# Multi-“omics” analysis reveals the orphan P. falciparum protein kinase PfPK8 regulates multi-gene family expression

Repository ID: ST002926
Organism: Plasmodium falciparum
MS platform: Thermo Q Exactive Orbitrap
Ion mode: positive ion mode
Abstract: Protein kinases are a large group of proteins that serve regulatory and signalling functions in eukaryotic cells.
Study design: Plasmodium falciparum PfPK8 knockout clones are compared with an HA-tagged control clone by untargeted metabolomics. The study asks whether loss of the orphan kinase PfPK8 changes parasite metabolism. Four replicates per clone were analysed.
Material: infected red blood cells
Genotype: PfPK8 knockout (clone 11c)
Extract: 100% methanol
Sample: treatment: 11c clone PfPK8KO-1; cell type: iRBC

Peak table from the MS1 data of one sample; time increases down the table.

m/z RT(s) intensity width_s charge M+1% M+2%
730.061 957 1.6e5 11 - - -
196.133 957 1.5e5 10 - - -
156.060 957 1.5e5 5 - - -
261.985 957 1.4e5 6 - - -
198.097 957 1.4e5 18 - - -
200.113 957 1.3e5 6 - - -
474.183 958 7.5e5 22 - - -
219.005 958 2.6e5 13 - - -
360.150 958 1.7e5 15 - - -
405.009 960 1.0e6 14 1 11 -
665.040 960 6.2e5 11 1 21 -
502.986 960 3.6e5 12 - - -
237.016 960 2.9e5 10 - - -
567.063 960 1.7e5 10 - - -
308.075 960 1.5e5 11 - - -
390.198 961 1.3e6 13 1 19 -
273.037 961 5.5e5 12 1 12 -
589.044 961 3.7e5 11 1 20 -
261.037 961 2.6e5 10 - - -
313.029 961 2.4e5 10 - - -
100.112 961 2.4e5 11 - - -
291.047 961 2.0e5 14 - - -
235.689 961 1.4e5 16 - - -
205.082 962 6.2e5 12 - - -
176.961 962 1.9e5 22 - - -
475.185 962 1.8e5 19 - - -
476.172 962 2.0e5 12 - - -
605.017 962 1.3e5 10 - - -
417.138 963 1.9e5 14 - - -
366.097 964 2.2e5 8 - - -
187.108 964 1.5e5 11 - - -
508.003 965 6.4e5 22 1 14 -
319.113 965 6.1e5 11 1 15 -
588.087 965 5.7e5 12 1 17 -
182.058 965 4.9e5 11 - - -
319.161 965 4.6e5 12 1 18 -
1013.124 965 2.1e5 8 1 34 -
381.180 965 1.3e5 10 - - -
124.016 965 1.2e5 11 - - -
200.068 967 2.5e5 12 - - -
156.063 967 1.6e5 18 - - -
851.070 967 1.2e5 8 - - -
567.023 967 1.2e5 13 - - -
422.036 968 5.4e5 14 - - -
545.044 968 3.1e5 12 - - -
327.035 968 2.4e5 10 - - -
112.051 968 2.3e5 12 - - -
762.598 968 1.3e5 11 - - -
324.059 968 1.4e6 12 1 12 -
469.050 968 5.7e5 13 1 16 -
670.098 968 2.1e5 7 - - -
617.180 968 1.5e5 33 - - -
485.023 968 1.3e5 10 - - -
632.077 969 5.3e5 9 1 22 -
346.041 969 3.7e5 13 - - -
460.167 969 2.5e5 16 1 22 -
893.130 969 2.1e5 9 1 33 -
371.025 969 1.9e5 8 - - -
447.171 969 1.4e5 14 - - -
207.998 970 3.3e5 13 - - -
100.112 970 2.1e5 9 - - -
156.090 970 2.0e5 11 - - -
746.569 970 1.8e5 132 - - -
477.230 970 1.4e5 13 - - -
340.303 972 4.2e5 6 - - -
185.116 972 3.6e5 32 - - -
404.189 973 3.7e5 11 1 31 -
574.140 973 1.6e5 12 - - -
546.241 973 1.5e5 11 - - -
502.251 974 1.2e6 13 1 26 6
835.190 974 1.3e5 9 - - -
277.731 974 1.3e5 20 - - -
488.235 974 1.2e5 14 - - -
487.109 975 2.1e5 11 - - -
275.172 975 1.4e5 12 - - -
411.114 977 4.1e5 10 - - -
213.048 977 3.2e5 9 - - -
290.146 977 1.9e5 14 - - -
530.151 977 1.5e5 12 - - -
509.090 977 1.5e5 8 - - -
351.251 977 1.3e5 12 - - -
386.131 978 1.3e5 10 - - -
376.182 978 3.4e5 13 - - -
367.110 978 2.4e5 7 - - -
295.094 978 1.8e5 10 - - -
442.147 979 5.6e5 14 1 20 -
284.122 979 1.7e5 12 - - -
334.260 979 1.3e5 16 - - -
134.045 980 1.2e6 12 1 7 -
142.590 980 4.0e5 23 - - -
159.040 980 2.2e5 11 - - -
327.080 980 1.4e5 11 - - -
199.033 982 5.0e5 12 - - -
215.006 982 1.6e5 12 - - -
453.276 982 1.5e5 23 - - -
362.131 982 1.4e5 11 - - -
464.129 982 1.2e5 11 - - -
289.162 984 2.6e5 14 - - -
305.098 985 6.2e5 13 1 16 -
235.129 985 1.8e5 13 - - -
806.315 985 1.5e5 12 1 43 -
114.091 985 1.5e5 41 - - -
487.149 985 1.4e5 13 - - -
386.047 985 5.0e5 12 1 16 -
340.303 985 4.8e5 17 2 47 -
100.112 985 2.9e5 19 - - -
399.200 985 2.4e5 16 - - -
453.411 985 1.7e5 36 - - -
156.091 985 1.6e5 19 - - -
302.565 985 1.3e5 9 - - -
102.055 985 1.3e5 13 - - -
261.156 987 5.3e5 14 - - -
443.134 987 2.3e5 15 - - -
152.057 987 1.8e5 12 - - -
402.021 987 1.2e5 8 - - -
692.274 988 2.2e5 12 - - -
320.109 988 1.8e5 14 - - -
303.047 988 1.7e5 17 - - -
372.545 989 1.4e6 13 2 28 -
250.093 989 4.5e5 16 - - -
136.062 989 1.8e5 14 - - -
766.065 989 1.7e5 13 1 22 -
727.123 989 1.3e5 9 - - -
298.097 990 6.0e5 17 1 13 -
130.967 990 2.4e5 8 - - -
248.149 990 1.5e5 20 - - -
131.118 990 1.5e5 4 - - -
120.966 990 1.4e5 12 - - -
622.034 990 1.3e5 10 - - -
383.535 990 1.2e5 9 - - -
441.111 991 5.7e5 12 1 19 12
293.084 991 1.7e5 14 - - -
232.154 991 1.6e5 106 - - -
307.213 991 1.3e5 7 2 22 -
262.151 991 1.3e5 11 - - -
171.113 992 5.7e5 103 - - -
214.091 992 4.6e5 279 1 9 -
285.145 992 3.2e5 13 - - -
300.108 992 3.0e5 14 - - -
200.201 992 3.0e5 314 - - -
341.219 992 3.0e5 11 - - -
288.129 992 2.8e5 12 - - -
200.076 992 2.4e5 16 2 18 -
138.055 992 2.0e5 14 - - -
245.186 992 1.8e5 186 - - -
842.059 992 1.7e5 9 - - -
257.150 992 1.6e5 13 - - -
261.037 994 6.0e5 13 - - -
225.016 994 4.0e5 11 - - -
234.145 995 1.3e6 14 1 11 -
325.160 995 7.3e5 12 1 16 -
283.019 995 6.4e5 12 - - -
100.112 995 3.0e5 8 - - -
276.196 995 2.2e5 264 - - -
198.149 995 2.2e5 334 - - -
245.149 995 1.8e5 328 - - -
356.756 995 1.6e5 5 - - -
351.251 995 1.5e5 16 - - -
585.244 995 1.4e5 11 - - -
454.848 995 1.4e5 13 - - -
207.005 995 1.3e5 10 - - -
334.186 995 1.2e5 14 - - -
521.067 996 1.2e5 9 - - -
278.064 997 7.7e5 12 1 9 -
291.130 997 5.9e5 9 1 16 -
340.225 997 3.1e5 9 - - -
396.139 997 2.7e5 14 1 24 -
239.139 997 2.3e5 319 - - -
298.993 997 1.7e5 9 - - -
340.191 997 1.3e5 5 - - -
127.039 997 1.2e5 14 - - -
304.161 998 1.2e6 12 1 13 -
187.000 998 6.5e5 13 - - -
377.166 998 3.2e5 12 - - -
208.982 998 2.2e5 12 - - -
204.027 998 1.8e5 12 - - -
115.075 998 1.3e5 29 - - -
302.565 998 1.3e5 29 - - -
243.027 1000 6.1e5 15 1 11 -
360.140 1000 3.1e5 13 - - -
391.182 1001 2.2e5 19 - - -
260.053 1002 4.9e5 11 - - -
265.009 1002 1.7e5 12 - - -
404.025 1003 2.3e5 13 - - -
318.204 1003 2.1e5 11 - - -
306.093 1003 1.8e5 14 - - -
248.124 1004 2.2e5 12 - - -
290.098 1006 1.8e5 14 - - -
424.192 1006 1.7e5 9 - - -
159.605 1006 1.4e5 13 - - -
348.756 1006 1.4e5 31 - - -
351.250 1006 1.3e5 10 - - -
347.249 1006 1.3e5 36 - - -
449.077 1007 9.9e5 12 1 19 9
100.112 1007 2.5e5 23 - - -
277.032 1007 1.8e5 12 - - -
364.135 1007 1.3e5 17 - - -
362.063 1008 2.1e5 11 - - -
156.090 1008 1.3e5 12 - - -
340.081 1009 1.4e6 13 1 15 4
465.051 1009 2.1e5 13 - - -
600.225 1010 2.4e5 12 1 31 -
746.098 1010 2.0e5 15 1 29 -
340.216 1012 4.2e5 33 - - -
290.146 1014 3.0e5 12 - - -
346.124 1014 2.1e5 11 - - -
232.140 1014 2.0e5 20 - - -
474.183 1014 1.7e5 13 1 16 -
448.204 1014 1.4e5 10 - - -
205.068 1015 2.4e5 24 - - -
259.093 1015 2.0e5 11 - - -
217.068 1015 1.2e5 24 - - -
285.070 1016 3.4e5 17 - - -
528.187 1017 1.1e6 13 1 25 9
219.027 1018 6.1e5 12 1 9 -
231.097 1018 1.8e5 14 - - -
278.064 1018 1.6e5 11 - - -
283.019 1021 3.9e5 11 - - -
509.102 1021 1.5e5 9 - - -
271.054 1022 7.3e5 12 1 11 -
287.028 1022 1.8e5 14 - - -
352.701 1023 1.4e5 20 2 43 -
526.874 1024 1.3e5 13 - - -
245.077 1025 3.7e5 12 - - -
306.093 1025 1.7e5 16 - - -
363.115 1025 1.5e5 11 - - -
395.123 1026 3.2e5 12 1 25 -
636.142 1027 2.7e5 14 - - -
651.114 1027 2.1e5 14 1 30 -
613.053 1027 1.4e5 10 - - -
247.140 1028 2.8e5 10 - - -
361.183 1028 1.9e5 11 - - -
377.167 1028 1.5e5 12 - - -
484.117 1029 1.3e5 13 - - -
733.107 1030 4.9e5 14 1 29 20
637.140 1030 1.7e5 14 - - -
377.130 1030 1.6e5 13 - - -
491.172 1030 1.5e5 11 - - -
635.140 1031 1.1e6 14 - - -
168.990 1031 3.3e5 12 - - -
340.294 1031 2.0e5 11 - - -
831.077 1031 1.8e5 13 - - -
190.972 1032 1.4e5 11 - - -
556.138 1033 1.6e5 12 - - -
391.182 1033 1.6e5 12 1 16 -
186.016 1033 1.2e5 10 - - -
158.154 1036 1.6e5 241 - - -
340.204 1040 2.1e5 19 2 45 -
287.146 1040 1.4e5 11 - - -
484.977 1040 1.2e5 20 - - -
478.225 1041 2.2e5 12 1 23 -
477.138 1041 1.4e5 11 - - -
502.002 1043 1.6e5 28 - - -
489.183 1043 1.3e5 19 - - -
337.172 1044 4.8e5 11 1 19 -
142.939 1045 1.8e5 128 - - -
212.112 1046 7.0e5 367 - - -
183.086 1046 4.8e5 144 - - -
133.028 1051 5.6e5 13 - - -
248.022 1051 3.6e5 12 - - -
310.009 1051 3.3e5 12 - - -
252.977 1051 2.7e5 13 - - -
230.995 1051 1.4e5 10 - - -
340.315 1051 1.3e5 8 - - -
137.983 1053 3.1e5 15 - - -
340.203 1055 1.6e5 21 - - -
235.689 1055 1.4e5 10 - - -
149.023 1056 1.3e6 442 - - -
340.303 1056 3.7e5 20 - - -
343.706 1056 1.6e5 19 - - -
648.245 1056 1.4e5 9 - - -
340.225 1057 3.2e5 29 - - -
279.686 1057 2.5e5 16 2 37 -
453.411 1057 1.4e5 32 - - -
347.229 1061 6.6e5 15 - - -
193.034 1061 3.4e5 14 - - -
175.024 1061 1.8e5 14 - - -
230.990 1062 5.7e5 12 - - -
407.044 1062 2.2e5 9 - - -
356.076 1063 1.0e6 12 1 13 -
378.058 1063 2.6e5 12 - - -
120.966 1066 1.8e5 4 - - -
105.029 1066 1.4e5 9 - - -
444.031 1068 2.5e5 11 - - -
606.084 1069 1.1e6 13 1 23 8
628.065 1070 3.3e5 13 - - -
205.118 1071 9.0e5 11 1 7 3
319.161 1072 3.3e5 14 - - -
464.081 1075 1.0e6 14 1 20 6
476.210 1075 3.2e5 12 1 28 -
306.093 1076 3.8e5 12 - - -
328.075 1077 1.3e5 12 - - -
340.215 1079 4.0e5 5 - - -
243.144 1082 3.3e5 15 2 19 -
340.204 1083 1.5e5 11 - - -
340.805 1083 1.2e5 8 - - -
1054.343 1084 1.6e5 11 1 43 -
242.642 1085 1.2e6 14 - - -
262.140 1085 3.7e5 12 1 12 6
735.279 1085 1.3e5 11 - - -
446.084 1086 3.0e5 12 1 16 -
290.146 1087 1.4e5 13 - - -
279.157 1088 6.9e5 51 - - -
302.657 1088 1.9e5 12 - - -
466.113 1089 4.4e5 12 1 22 -
406.145 1091 1.7e5 12 - - -
340.316 1093 2.4e5 9 - - -
453.276 1093 1.8e5 22 - - -
340.717 1093 1.7e5 8 - - -
276.155 1094 9.1e5 12 1 12 -
152.584 1094 1.5e5 11 - - -
337.172 1096 6.6e5 22 1 15 -
340.216 1097 5.7e5 4 - - -
306.075 1097 1.9e5 14 - - -
392.130 1099 3.6e5 14 - - -
453.412 1099 1.4e5 10 - - -
340.224 1100 2.7e5 29 - - -
340.020 1102 7.3e5 12 1 9 -
344.975 1102 3.4e5 12 - - -
340.204 1103 1.8e5 8 - - -
322.992 1103 1.3e5 10 - - -
340.216 1104 4.7e5 12 - - -
340.315 1104 2.4e5 11 - - -
506.173 1105 3.4e5 11 1 26 -
244.154 1105 2.3e5 358 - - -
378.114 1105 1.8e5 16 - - -
528.154 1106 1.6e5 10 1 18 -
449.151 1112 1.8e5 12 1 21 -
340.303 1119 4.3e5 8 2 43 -
340.203 1119 1.9e5 10 - - -
453.411 1120 1.5e5 13 - - -
100.112 1123 6.3e5 65 - - -
120.966 1123 2.0e5 4 - - -
340.316 1123 1.6e5 8 - - -
105.029 1123 1.2e5 9 - - -
375.223 1125 4.6e5 13 1 22 -
334.259 1125 1.3e5 31 - - -
188.116 1126 9.1e5 14 2 18 -
452.098 1126 1.8e5 13 - - -
307.213 1130 1.4e5 20 - - -
340.215 1131 4.2e5 7 2 41 -
340.315 1131 2.0e5 4 - - -
321.700 1134 6.4e5 23 2 28 -
100.112 1134 6.3e5 45 - - -
340.225 1134 3.5e5 23 - - -
300.202 1134 2.5e5 25 2 36 -
302.565 1134 2.2e5 10 3 56 -
235.173 1134 2.0e5 16 2 29 -
642.393 1134 2.0e5 23 1 44 -
235.689 1134 1.5e5 16 - - -
177.623 1134 1.4e5 8 - - -
348.757 1134 1.3e5 15 - - -
272.197 1134 1.2e5 31 - - -
340.304 1138 4.3e5 7 2 43 -
340.204 1138 2.3e5 8 2 41 -
340.313 1142 2.5e5 6 - - -
453.277 1142 1.4e5 11 - - -
340.216 1149 3.7e5 5 2 43 -
453.412 1153 1.4e5 13 - - -
412.304 1154 1.4e5 40 - - -
239.128 1158 1.4e5 134 - - -
340.216 1160 4.8e5 4 2 40 -
340.315 1160 2.3e5 4 - - -
453.275 1160 1.6e5 9 - - -
340.225 1163 2.7e5 25 - - -
142.948 1163 1.9e5 181 - - -
120.966 1163 1.4e5 19 - - -
340.303 1164 4.6e5 6 2 42 -
453.411 1164 1.6e5 4 - - -
340.215 1168 4.0e5 5 - - -
344.058 1169 1.5e5 14 - - -
206.152 1171 9.6e5 23 - - -
322.077 1171 2.9e5 12 - - -
340.204 1171 1.9e5 4 - - -
104.095 1175 2.4e5 11 - - -
104.115 1176 6.7e5 18 - - -
104.099 1176 5.4e5 18 - - -
104.079 1177 1.7e5 14 - - -
104.114 1178 9.4e5 12 - - -
206.654 1180 2.1e5 24 - - -
195.065 1180 1.4e5 33 - - -
120.966 1180 1.3e5 12 - - -
105.104 1181 2.1e5 21 - - -
104.118 1182 3.0e5 22 - - -
340.205 1186 2.4e5 8 - - -
166.050 1187 5.0e5 432 - - -
146.081 1187 4.9e5 453 - - -
223.097 1187 3.8e5 390 - - -
151.097 1187 3.2e5 266 - - -
104.119 1187 2.5e5 8 - - -
167.034 1187 2.4e5 58 - - -
234.077 1188 1.5e5 158 - - -
441.343 1191 1.6e5 315 - - -
413.790 1192 2.4e5 190 - - -
187.126 1193 1.4e5 45 - - -
340.215 1194 4.8e5 9 - - -
340.315 1194 2.0e5 16 - - -
453.276 1194 1.6e5 31 - - -
104.100 1198 1.5e5 10 - - -
347.249 1198 1.5e5 14 - - -
